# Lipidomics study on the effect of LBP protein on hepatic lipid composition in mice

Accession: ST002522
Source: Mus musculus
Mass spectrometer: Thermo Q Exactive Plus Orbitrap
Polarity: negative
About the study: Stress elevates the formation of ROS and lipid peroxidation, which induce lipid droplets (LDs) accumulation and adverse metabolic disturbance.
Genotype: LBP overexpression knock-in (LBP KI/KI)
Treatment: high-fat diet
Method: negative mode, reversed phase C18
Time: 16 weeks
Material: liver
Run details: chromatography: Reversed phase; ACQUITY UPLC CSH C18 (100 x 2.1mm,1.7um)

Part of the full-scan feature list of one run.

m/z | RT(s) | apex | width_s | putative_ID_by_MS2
608.3149 | 125 | 3.9e6 | 12 |
676.3016 | 125 | 1.1e6 | 12 |
1035.6581 | 125 | 1.0e6 | 10 |
530.2986 | 125 | 8.1e5 | 12 |
584.3539 | 125 | 7.7e5 | 12 |
692.2752 | 125 | 4.9e5 | 11 |
598.2857 | 125 | 3.6e5 | 12 |
1103.6451 | 125 | 3.4e5 | 8 |
480.3064 | 126 | 1.8e6 | 12 |
566.3429 | 129 | 9.9e6 | 14 | LPC 18:1, C26H52NO7P [M+HCOO]-
295.2256 | 129 | 3.1e5 | 14 |
452.2753 | 130 | 1.1e7 | 11 |
634.3301 | 130 | 6.8e5 | 14 |
520.2624 | 132 | 9.6e5 | 11 |
599.3169 | 137 | 1.1e7 | 12 | LPI 18:0, C27H53O12P [M-H]-
478.2908 | 137 | 9.2e6 | 12 |
546.2780 | 137 | 8.5e5 | 12 | C24H46NNaO9P-
667.3040 | 137 | 7.2e5 | 12 |
524.2961 | 142 | 9.2e5 | 16 | LPS 18:0, C24H48NO9P [M-H]-
554.3431 | 145 | 5.5e5 | 13 |
316.7369 | 156 | 1.7e6 | 36 |
318.7351 | 156 | 7.1e5 | 36 |
694.4266 | 160 | 3.1e5 | 15 | C34H65NO11P-
579.2999 | 167 | 5.0e5 | 9 |
297.2414 | 168 | 3.8e5 | 46 |
487.3643 | 169 | 3.2e5 | 12 |
497.3930 | 171 | 6.5e5 | 13 |
269.0859 | 173 | 5.7e5 | 14 |
568.3584 | 175 | 3.1e7 | 12 |
636.3460 | 175 | 3.2e6 | 12 |
508.3374 | 175 | 7.3e5 | 12 | C25H51NO7P-
698.3158 | 175 | 6.5e5 | 12 |
772.3200 | 175 | 5.1e5 | 12 |
1091.7195 | 175 | 4.3e5 | 8 |
704.3329 | 176 | 1.2e6 | 12 |
766.3031 | 176 | 4.8e5 | 12 |
558.3297 | 176 | 4.1e5 | 14 |
206.9709 | 178 | 9.6e5 | 39 |
256.9533 | 178 | 5.7e5 | 68 |
714.2875 | 178 | 3.5e5 | 11 |
327.2307 | 180 | 3.6e5 | 11 |
594.3747 | 180 | 3.5e5 | 12 | LPC 20:1, C28H56NO7P [M+HCOO]-
480.3064 | 184 | 2.5e7 | 11 |
548.2936 | 184 | 2.7e6 | 11 |
616.2812 | 184 | 9.5e5 | 12 |
610.2642 | 184 | 5.5e5 | 11 |
678.2513 | 184 | 3.6e5 | 15 |
684.2683 | 186 | 4.4e5 | 12 |
224.8016 | 187 | 8.7e5 | 76 |
226.7994 | 187 | 6.5e5 | 78 |
265.1461 | 188 | 5.9e5 | 30 |
303.2309 | 199 | 7.2e5 | 9 |
465.3014 | 249 | 4.2e6 | 11 |
533.2886 | 249 | 6.7e5 | 11 |
316.7369 | 257 | 1.9e6 | 95 |
318.7351 | 257 | 8.9e5 | 92 |
336.8565 | 267 | 7.9e5 | 7 |
320.8842 | 267 | 3.9e5 | 45 |
304.9121 | 281 | 4.3e5 | 214 |
378.9159 | 283 | 6.1e5 | 331 |
310.9289 | 285 | 4.4e5 | 253 |
281.2467 | 287 | 3.7e5 | 15 |
242.9417 | 293 | 5.9e5 | 385 |
923.5010 | 314 | 5.9e5 | 16 | C45H81O15P2-
635.3623 | 332 | 5.4e5 | 8 |
553.4556 | 332 | 3.7e5 | 8 |
235.9243 | 352 | 5.0e5 | 296 |
865.4981 | 355 | 7.2e5 | 7 |
605.4030 | 365 | 3.1e5 | 7 | C35H57O8-
841.4978 | 371 | 4.0e5 | 7 | C48H75O10P [M-H]-
602.4430 | 380 | 3.9e5 | 8 |
817.4985 | 382 | 7.0e5 | 8 | PG 40:8, C46H75O10P [M-H]-
604.4588 | 390 | 9.7e5 | 7 |
336.8565 | 395 | 1.4e6 | 11 |
394.8881 | 395 | 7.4e5 | 262 |
472.8307 | 395 | 5.0e5 | 5 |
326.9011 | 395 | 4.6e5 | 65 |
258.9141 | 395 | 3.3e5 | 5 |
367.9039 | 395 | 3.2e5 | 23 |
867.5135 | 399 | 3.2e5 | 7 | C50H77O10P [M-H]-
574.4478 | 407 | 9.0e5 | 7 |
618.4737 | 417 | 1.1e6 | 7 |
574.4475 | 417 | 5.3e5 | 7 |
514.8899 | 419 | 3.1e5 | 212 |
446.9030 | 428 | 4.1e5 | 328 |
819.5142 | 433 | 2.1e6 | 7 |
887.5012 | 433 | 3.1e5 | 7 |
1370.7720 | 440 | 4.7e5 | 7 |
795.5139 | 449 | 7.8e5 | 7 | C44H76O10P-
822.5261 | 449 | 3.2e5 | 8 | PC 36:6, C44H76NO8P [M+HCOO]-
769.4986 | 452 | 3.1e5 | 7 | PG 36:4, C42H75O10P [M-H]-
588.4634 | 453 | 2.1e6 | 5 |
881.5139 | 453 | 7.4e5 | 7 | PI 38:6, C47H79O13P [M-H]-
898.5557 | 456 | 6.3e5 | 7 | PC 42:10, C50H80NO8P [M+HCOO]-
848.5403 | 457 | 1.0e6 | 11 | PC 38:7, C46H78NO8P [M+HCOO]-
771.5140 | 460 | 1.3e6 | 7 |
452.9198 | 460 | 3.7e5 | 95 |
248.9587 | 461 | 5.7e5 | 251 |
806.4937 | 463 | 1.5e6 | 8 | PS 38:6, C44H74NO10P [M-H]-
632.4896 | 463 | 4.0e5 | 5 |
316.9456 | 467 | 6.0e5 | 221 |
384.9328 | 467 | 4.4e5 | 84 |
798.5252 | 468 | 3.9e5 | 7 | PC 34:4, C42H76NO8P [M+HCOO]-
857.5135 | 472 | 1.6e7 | 7 |
925.5011 | 472 | 2.0e6 | 7 |
993.4880 | 472 | 8.7e5 | 7 |
1061.4751 | 472 | 4.5e5 | 7 |
874.5554 | 474 | 1.9e6 | 10 |
942.5426 | 474 | 3.9e5 | 10 |
824.5403 | 476 | 2.3e6 | 8 | PC 36:5, C44H78NO8P [M+HCOO]-
760.4878 | 476 | 8.7e5 | 7 |
821.5299 | 476 | 6.4e5 | 7 | PG 40:6, C46H79O10P [M-H]-
892.5270 | 476 | 4.1e5 | 8 | C46H80NNaO12P-
883.5291 | 478 | 1.3e7 | 7 |
951.5169 | 478 | 1.8e6 | 7 |
797.5292 | 478 | 4.0e5 | 7 | C44H79O10P [M-H]-
848.5397 | 479 | 1.4e6 | 7 |
1019.5046 | 479 | 6.5e5 | 7 |
1087.4898 | 479 | 3.4e5 | 7 |
774.5248 | 480 | 6.0e5 | 7 | PC 32:2, C40H76NO8P [M+HCOO]-
833.5141 | 482 | 2.6e6 | 6 |
782.4934 | 482 | 2.3e6 | 10 | PS 36:4, C42H74NO10P [M-H]-
804.4752 | 482 | 3.8e5 | 11 | C42H72NNaO10P-
901.5012 | 482 | 3.1e5 | 7 | C44H79NaO15P-
853.5598 | 483 | 3.4e5 | 5 |
808.5089 | 487 | 4.7e5 | 11 | PS 38:5, C44H76NO10P [M-H]-
877.2108 | 487 | 3.2e5 | 5 |
800.5405 | 489 | 2.1e6 | 13 | PC 34:3, C42H78NO8P [M+HCOO]-
859.5295 | 489 | 1.7e6 | 7 |
868.5270 | 489 | 4.5e5 | 13 |
733.5462 | 490 | 5.9e5 | 7 |
850.5555 | 492 | 8.1e6 | 7 | PC 38:6, C46H80NO8P [M+HCOO]-
918.5430 | 492 | 1.6e6 | 7 |
986.5305 | 492 | 6.5e5 | 7 |
786.5037 | 492 | 5.9e5 | 10 | PE 40:8, C45H74NO8P [M-H]-
736.4882 | 496 | 1.3e6 | 5 |
760.4881 | 499 | 1.2e6 | 7 | C43H71NO8P-
602.4793 | 499 | 5.9e5 | 5 |
859.5294 | 500 | 2.2e6 | 6 |
745.4996 | 500 | 1.3e6 | 7 |
927.5173 | 500 | 3.4e5 | 7 |
694.4260 | 500 | 3.4e5 | 7 | C34H65NO11P-
826.5560 | 503 | 4.0e6 | 7 |
894.5429 | 503 | 8.4e5 | 7 |
962.5304 | 503 | 3.9e5 | 7 |
786.5035 | 504 | 4.2e5 | 7 | C45H74NO8P [M-H]-
812.5422 | 504 | 3.1e5 | 5 |
871.5295 | 507 | 1.1e6 | 7 | PI 37:4, C46H81O13P [M-H]-
885.5455 | 507 | 1.0e6 | 7 | PI 38:4, C47H83O13P [M-H]-
876.5712 | 508 | 6.7e5 | 7 | PC 40:7, C48H82NO8P [M+HCOO]-
712.4883 | 508 | 3.1e5 | 6 | C39H72NO8P [M-H]-
762.5038 | 510 | 1.3e6 | 7 | PE 38:6, C43H74NO8P [M-H]-
773.5296 | 511 | 2.1e6 | 6 | C42H79O10P [M-H]-
800.5405 | 515 | 3.0e6 | 7 | PC 34:3, C42H78NO8P [M+HCOO]-
815.5269 | 515 | 1.0e6 | 7 |
868.5270 | 515 | 6.9e5 | 5 |
936.5152 | 515 | 3.4e5 | 5 |
788.5409 | 516 | 3.2e5 | 5 | PC 33:2, C41H78NO8P [M+HCOO]-
1054.5163 | 519 | 5.9e5 | 11 |
850.5546 | 521 | 8.6e7 | 7 | PC 38:6, C46H80NO8P [M+HCOO]-
918.5421 | 521 | 6.8e6 | 10 | C48H82NNaO12P-
1656.1099 | 521 | 1.4e6 | 6 |
212.6386 | 521 | 9.9e5 | 7 |
840.5263 | 521 | 9.0e5 | 8 |
980.5117 | 521 | 7.0e5 | 8 |
790.5339 | 521 | 5.6e5 | 4 | C45H77NO8P-
212.8894 | 521 | 5.1e5 | 7 |
293.1736 | 521 | 4.4e5 | 66 | C17H25O4-
212.6451 | 521 | 4.3e5 | 7 |
1724.0960 | 521 | 3.9e5 | 6 |
986.5295 | 522 | 1.8e6 | 10 |
909.5463 | 522 | 1.7e6 | 7 | PI 40:6, C49H83O13P [M-H]-
996.4857 | 522 | 5.0e5 | 7 |
738.5030 | 522 | 4.3e5 | 7 | PE 36:4, C41H74NO8P [M-H]-
908.5132 | 524 | 4.2e5 | 10 |
876.5703 | 528 | 9.7e6 | 7 | PC 40:7, C48H82NO8P [M+HCOO]-
944.5576 | 528 | 1.8e6 | 7 | C50H84NNaO12P-
1012.5449 | 528 | 7.1e5 | 7 |
747.5613 | 529 | 1.4e7 | 7 |
815.5487 | 529 | 2.9e6 | 7 |
883.5348 | 529 | 1.1e6 | 8 |
737.5324 | 529 | 5.5e5 | 7 |
224.8014 | 529 | 5.0e5 | 11 |
951.5227 | 529 | 4.0e5 | 8 |
226.7991 | 529 | 3.3e5 | 11 |
750.5243 | 529 | 3.2e5 | 6 |
265.1459 | 530 | 1.4e6 | 11 |
505.3476 | 530 | 8.6e5 | 5 |
479.3481 | 530 | 5.7e5 | 5 |
699.4735 | 530 | 3.7e5 | 8 |
834.5244 | 532 | 6.9e6 | 8 | PS 40:6, C46H78NO10P [M-H]-
856.5059 | 533 | 1.4e6 | 8 | C46H76NNaO10P-
924.4935 | 533 | 9.5e5 | 7 |
316.9454 | 533 | 4.7e5 | 12 |
248.9586 | 533 | 4.5e5 | 14 |
242.9415 | 533 | 4.4e5 | 14 |
394.8878 | 533 | 4.4e5 | 14 |
378.9156 | 533 | 4.3e5 | 12 |
992.4807 | 533 | 4.2e5 | 7 |
384.9327 | 533 | 3.5e5 | 10 |
